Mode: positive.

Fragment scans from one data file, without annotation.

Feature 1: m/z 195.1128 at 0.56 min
```
195.1157	999;
70.0653	213;
166.9958	151;
185.0058	103;
61.0110	32;
167.1181	28;
66.0628	26;
89.0598	26
```

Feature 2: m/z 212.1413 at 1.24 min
```
70.0652	999;
71.0685	555;
184.1525	301;
167.1259	69;
86.0965	64;
195.1207	62;
115.0948	58;
114.0914	56;
139.1313	54;
87.0997	51
```

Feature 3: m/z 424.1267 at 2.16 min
```
85.0284	999;
221.1209	788;
224.7628	680;
54.9541	645;
102.0753	631;
83.0892	603
```

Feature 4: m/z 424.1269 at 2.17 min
```
215.7771	999;
165.0910	529;
85.0285	356;
255.8998	268;
160.8424	259;
306.2208	234
```

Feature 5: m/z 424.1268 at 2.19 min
```
165.0910	999;
85.0283	490;
215.7943	406;
215.7703	274;
137.0589	156;
304.2516	156;
366.8398	132
```

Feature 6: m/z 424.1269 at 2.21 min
```
85.0283	999;
165.0902	255;
137.0597	237;
176.0686	226;
283.2228	190;
150.1377	185;
148.8508	180;
314.9711	176
```

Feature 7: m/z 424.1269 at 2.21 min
```
124.0512	999;
85.0283	985;
105.0697	704;
374.7246	621;
215.8042	462
```

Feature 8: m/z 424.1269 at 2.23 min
```
85.0281	999;
105.0695	683;
124.0514	568;
179.2191	532;
221.1190	513;
69.0334	409
```

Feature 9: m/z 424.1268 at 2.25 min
```
85.0284	999;
165.0909	637;
137.0597	597;
133.0648	366;
308.0094	334;
404.4286	275;
290.7556	264
```

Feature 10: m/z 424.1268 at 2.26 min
```
165.0909	999;
85.0284	248;
137.0596	178;
145.0490	159;
221.1247	143;
143.8251	140;
71.0016	96
```

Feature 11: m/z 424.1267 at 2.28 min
```
85.0281	999;
165.0915	695;
221.1239	691;
50.0696	467;
53.9583	443
```

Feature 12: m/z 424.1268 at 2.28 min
```
85.0285	999;
257.2708	848;
221.1419	811;
106.0185	799;
165.8881	697
```

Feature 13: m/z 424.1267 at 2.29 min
```
165.0910	999;
215.7806	742;
145.0497	176;
304.2601	167;
64.0642	133
```

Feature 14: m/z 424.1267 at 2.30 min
```
165.0913	999;
270.7378	787;
144.9380	726;
137.0596	718;
221.1318	716;
196.8879	635
```

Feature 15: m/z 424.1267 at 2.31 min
```
165.0906	999;
215.7747	679;
215.7997	423;
202.8577	196;
249.2952	180;
409.1952	178;
409.2613	177;
317.9023	174;
266.2377	157
```

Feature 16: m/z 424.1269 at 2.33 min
```
221.1318	999;
281.4650	877;
66.2638	772;
127.9961	718;
63.9925	706;
67.1980	692;
70.1516	631
```

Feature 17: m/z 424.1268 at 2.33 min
```
215.7907	999;
165.0902	308;
85.0284	243;
58.3105	181;
118.6806	172;
105.3175	171;
112.3515	170;
194.4226	170;
149.7155	166;
51.6163	153
```

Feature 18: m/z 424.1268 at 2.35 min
```
221.1270	999;
85.0284	939;
87.0872	815;
162.9742	773;
148.9916	661;
197.1884	655
```

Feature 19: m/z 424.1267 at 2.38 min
```
74.6907	999;
95.5643	942;
417.8280	938;
55.6516	916;
152.4766	855;
57.0602	854;
102.7990	854;
149.1066	846;
87.3674	838
```

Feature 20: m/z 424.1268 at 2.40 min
```
179.2098	999;
89.9641	973;
57.0273	900;
88.0858	840
```

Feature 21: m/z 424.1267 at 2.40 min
```
313.0477	999;
119.8752	979;
201.6819	922;
403.6564	913;
164.4617	887;
63.5433	848;
130.3752	843;
57.1821	802;
59.5585	794
```

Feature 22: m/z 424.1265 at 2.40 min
```
215.7749	999;
76.2495	284;
305.1024	224;
57.6758	216;
188.5711	207;
271.6395	207;
228.7200	205;
89.1896	198;
141.7521	185
```

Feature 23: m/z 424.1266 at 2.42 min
```
221.1304	999;
304.2507	954;
388.8682	930;
207.2559	881;
72.9497	787;
202.1376	779;
201.0433	776
```

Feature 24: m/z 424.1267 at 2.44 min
```
215.7878	999;
165.0907	220;
304.2743	171;
51.9040	150;
138.1437	140;
85.0287	135
```

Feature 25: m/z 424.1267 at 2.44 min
```
85.0285	999;
221.1311	852;
177.9910	686;
91.0939	644;
87.8906	624
```

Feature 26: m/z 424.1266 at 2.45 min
```
135.0433	999;
292.9661	960;
331.2687	906;
399.8869	899;
120.1026	864
```

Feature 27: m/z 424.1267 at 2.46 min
```
215.7769	999;
215.8017	611;
304.2610	333;
359.8616	301;
164.8433	280;
90.9752	269
```

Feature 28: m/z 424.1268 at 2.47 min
```
191.9994	999;
275.9724	967;
121.1120	934;
381.7724	895;
165.1840	883
```

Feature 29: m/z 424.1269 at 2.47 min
```
215.7794	999;
215.8021	337;
304.2619	250;
74.0087	203
```

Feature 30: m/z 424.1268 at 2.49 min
```
221.1267	999;
160.9315	934;
204.9756	789;
59.9000	680
```

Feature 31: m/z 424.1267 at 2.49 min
```
304.2563	999;
255.9995	870;
219.8329	851;
162.8569	830;
221.1324	810;
50.9819	735;
119.9037	709
```

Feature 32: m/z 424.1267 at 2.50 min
```
215.7859	999;
128.9281	167;
246.0200	158;
246.9369	156;
198.8041	153;
76.0736	152;
105.1273	151;
130.9701	141
```

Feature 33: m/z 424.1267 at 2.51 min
```
405.0704	999;
103.1436	944;
140.0888	845;
120.8852	842
```

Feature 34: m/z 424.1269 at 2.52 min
```
202.8750	999;
212.2132	906;
284.2813	864;
203.1291	818
```

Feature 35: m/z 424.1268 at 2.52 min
```
215.7853	999;
165.0919	207;
133.1155	148;
161.2103	145
```

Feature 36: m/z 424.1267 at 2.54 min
```
221.1325	999;
119.1547	787;
160.1115	750;
54.0580	719;
288.0334	689;
69.9634	670
```

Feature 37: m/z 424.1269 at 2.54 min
```
215.7838	999;
304.2568	180;
409.4281	170;
54.9366	137
```

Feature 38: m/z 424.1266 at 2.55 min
```
221.1340	999;
121.0496	630;
160.8797	599;
74.9521	595
```

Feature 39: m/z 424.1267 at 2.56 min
```
221.1289	999;
91.6479	848;
253.6633	840;
163.7374	767;
72.6933	726;
128.4980	699;
50.1722	680;
133.6203	637;
87.4222	636;
50.3990	612
```

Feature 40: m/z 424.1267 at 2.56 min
```
215.7929	999;
215.7687	435;
67.0000	246;
86.9908	220;
129.8410	219;
147.9403	216
```

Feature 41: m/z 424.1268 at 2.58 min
```
221.1312	999;
364.7960	685;
283.3066	674;
305.0397	639
```

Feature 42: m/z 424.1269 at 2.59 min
```
221.1241	999;
175.9060	785;
63.0106	778;
73.4747	720;
65.4392	701;
57.4606	634
```

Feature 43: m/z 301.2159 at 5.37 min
```
215.9463	999;
56.9649	800;
55.0544	728;
69.0699	684;
81.0698	651;
83.0856	250;
134.9786	235;
79.0210	235;
105.0693	215;
91.0544	188
```

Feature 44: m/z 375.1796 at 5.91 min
```
193.0493	999;
165.1270	200;
233.0804	168;
120.0810	139;
147.1170	90;
107.0858	69;
109.0652	68;
81.0699	60;
159.1173	33;
123.0802	33
```

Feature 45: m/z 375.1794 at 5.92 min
```
193.0494	999;
165.0549	210;
120.0806	124;
81.0698	121;
123.0802	85;
233.0795	80;
107.0851	70;
109.0647	46;
147.1163	42;
165.1269	41
```

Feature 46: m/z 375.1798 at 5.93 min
```
193.0493	999;
165.1275	311;
233.0803	206;
120.0808	102;
177.1268	78;
109.0649	48;
147.1166	45;
159.1163	45;
107.0857	39;
241.0677	32
```

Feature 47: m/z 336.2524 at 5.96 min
```
216.0846	999;
129.6394	182;
100.8432	172;
133.8848	169;
97.2700	168
```

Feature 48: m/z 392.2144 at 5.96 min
```
193.0495	999;
165.1275	236;
233.0799	135;
237.1145	38;
109.0638	37;
80.9976	33
```
